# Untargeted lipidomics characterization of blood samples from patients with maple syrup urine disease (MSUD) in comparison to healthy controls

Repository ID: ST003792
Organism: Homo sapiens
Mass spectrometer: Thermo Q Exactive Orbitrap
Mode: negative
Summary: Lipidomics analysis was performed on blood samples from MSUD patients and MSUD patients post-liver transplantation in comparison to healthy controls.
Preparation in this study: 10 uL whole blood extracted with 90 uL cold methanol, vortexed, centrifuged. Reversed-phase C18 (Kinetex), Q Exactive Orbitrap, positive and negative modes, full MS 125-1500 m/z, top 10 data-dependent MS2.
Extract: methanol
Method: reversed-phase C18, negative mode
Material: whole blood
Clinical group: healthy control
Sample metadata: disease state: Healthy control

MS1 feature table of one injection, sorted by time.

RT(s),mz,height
277,435.2026,1.5e4
277,381.1043,3.6e4
277,704.5684,1.6e4
277,250.1448,1.5e4
277,238.0740,1.5e4
277,397.1599,5.9e4
277,411.1660,2.9e4
277,399.1171,2.4e4
277,426.3674,2.0e4
277,367.2151,1.9e4
277,392.3094,1.7e4
277,315.2542,1.7e4
277,237.0817,1.7e4
277,310.1777,1.6e4
277,437.1771,1.6e4
277,238.9939,1.5e4
277,143.8673,1.4e4
277,269.1030,1.4e4
277,678.5524,1.1e4
278,369.1275,1.0e5
278,383.1435,9.7e4
278,355.1120,3.8e4
278,645.3271,1.5e4
278,695.4133,1.5e4
278,195.1385,1.4e4
279,393.1721,1.0e5
279,341.2230,2.1e4
279,423.4212,1.7e4
279,874.6657,1.6e4
279,408.1909,2.7e4
279,450.2967,1.6e4
279,389.1822,1.6e4
279,637.3610,1.3e4
279,847.6438,1.3e4
279,399.1554,3.1e4
279,423.1617,2.3e4
279,425.1100,1.8e4
279,233.1029,1.8e4
279,283.1189,1.6e4
279,642.5765,1.4e4
279,512.3615,1.2e4
279,299.2230,1.2e4
280,321.0829,1.9e5
280,347.1350,1.8e4
280,134.8637,1.7e4
280,128.0340,2.0e4
281,193.8536,1.5e4
281,744.5552,1.4e4
281,322.0862,3.0e4
281,168.0327,1.9e4
281,166.8343,1.9e4
281,379.0829,1.3e4
282,341.1094,8.5e4
282,421.2032,6.5e4
282,190.8586,1.6e4
282,404.1049,1.4e4
282,261.0618,1.4e4
282,148.9515,1.1e4
282,146.9649,1.7e5
282,192.9580,5.7e4
282,341.1744,2.8e4
282,401.1305,2.5e4
282,146.9820,2.3e4
282,394.1750,2.3e4
282,236.9767,2.0e4
282,243.9532,1.6e4
282,237.9504,1.6e4
282,361.2785,1.4e4
283,176.9801,4.6e4
283,211.0584,3.2e4
283,219.9774,3.2e4
283,178.9776,2.8e4
283,271.9409,2.1e4
283,194.9551,2.0e4
283,202.9870,1.8e4
283,489.1910,1.7e4
283,633.0357,1.4e4
283,190.9854,1.3e4
283,220.9958,2.0e4
283,403.0861,2.0e4
283,203.9996,1.9e4
283,240.9691,1.8e4
283,209.0793,1.2e4
283,351.2032,1.0e4
284,316.9793,9.3e4
284,236.9922,8.5e4
284,299.0067,7.3e4
284,365.0322,4.5e4
284,280.9788,3.0e4
284,317.9765,3.0e4
284,174.0012,2.9e4
284,306.0771,2.3e4
284,198.9751,2.3e4
284,463.0127,2.2e4
284,320.9719,2.0e4
284,187.0092,2.0e4
284,419.2399,1.7e4
284,299.0991,1.6e4
284,447.0355,1.5e4
284,376.9882,1.5e4
